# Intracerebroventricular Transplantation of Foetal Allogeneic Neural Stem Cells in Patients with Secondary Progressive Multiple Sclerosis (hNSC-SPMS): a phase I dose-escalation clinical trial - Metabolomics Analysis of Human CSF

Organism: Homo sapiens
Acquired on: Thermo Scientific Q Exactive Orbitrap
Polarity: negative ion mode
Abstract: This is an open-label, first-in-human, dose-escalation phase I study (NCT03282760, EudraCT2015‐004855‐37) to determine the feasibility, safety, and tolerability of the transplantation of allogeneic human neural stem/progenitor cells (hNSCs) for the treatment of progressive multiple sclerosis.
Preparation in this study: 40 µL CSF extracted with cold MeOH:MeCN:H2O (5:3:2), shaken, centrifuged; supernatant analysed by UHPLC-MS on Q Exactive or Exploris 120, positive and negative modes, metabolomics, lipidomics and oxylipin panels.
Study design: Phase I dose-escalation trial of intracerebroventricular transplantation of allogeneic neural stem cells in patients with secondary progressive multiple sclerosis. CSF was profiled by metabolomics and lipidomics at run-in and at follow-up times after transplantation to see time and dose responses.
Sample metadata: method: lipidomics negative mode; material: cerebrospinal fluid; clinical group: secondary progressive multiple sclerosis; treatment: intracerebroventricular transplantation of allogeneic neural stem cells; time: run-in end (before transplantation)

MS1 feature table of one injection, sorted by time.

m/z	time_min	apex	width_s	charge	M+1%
222.6836	4.84	1.7e4	4	-	-
316.0579	4.84	7.9e3	8	-	-
229.0253	4.84	7.4e3	11	-	-
272.1508	4.84	6.6e3	3	-	-
473.2186	4.86	7.8e3	7	-	-
222.9362	4.86	7.6e3	4	-	-
525.1333	4.86	7.3e3	7	-	-
266.8624	4.86	7.3e3	9	-	-
156.9899	4.86	6.5e3	6	-	-
400.8683	4.86	6.1e3	4	-	-
131.0702	4.86	5.9e3	5	-	-
207.0875	4.86	5.6e3	4	-	-
283.1919	4.87	8.8e3	7	-	-
377.0040	4.87	8.4e3	7	-	-
211.1701	4.87	8.2e3	13	-	-
247.0540	4.87	7.1e3	6	-	-
270.9790	4.87	7.1e3	7	-	-
172.1416	4.88	6.4e3	6	-	-
241.1447	4.88	5.7e3	3	-	-
310.9354	4.89	1.0e4	12	-	-
242.0609	4.89	8.5e3	9	-	-
243.1352	4.89	8.1e3	3	-	-
176.8583	4.89	6.8e3	8	-	-
267.2331	4.89	6.7e3	8	-	-
297.1823	4.89	5.7e3	4	-	-
405.2858	4.89	9.3e3	9	-	-
184.1337	4.89	7.0e3	6	-	-
205.0066	4.89	6.2e3	3	-	-
193.1089	4.89	5.5e3	4	-	-
200.0925	4.90	6.6e3	5	-	-
196.9015	4.91	1.1e4	11	-	-
221.0246	4.91	9.5e3	10	-	-
272.1508	4.91	6.9e3	3	-	-
161.9127	4.91	6.8e3	7	-	-
269.8613	4.92	8.0e3	8	-	-
130.0861	4.92	6.0e3	5	-	-
240.1606	4.93	6.2e3	3	-	-
368.9770	4.94	5.3e3	3	-	-
174.9333	4.95	7.4e3	2	-	-
213.1131	4.96	6.9e3	7	-	-
269.1874	4.96	5.3e3	3	-	-
167.0706	4.97	6.5e3	2	-	-
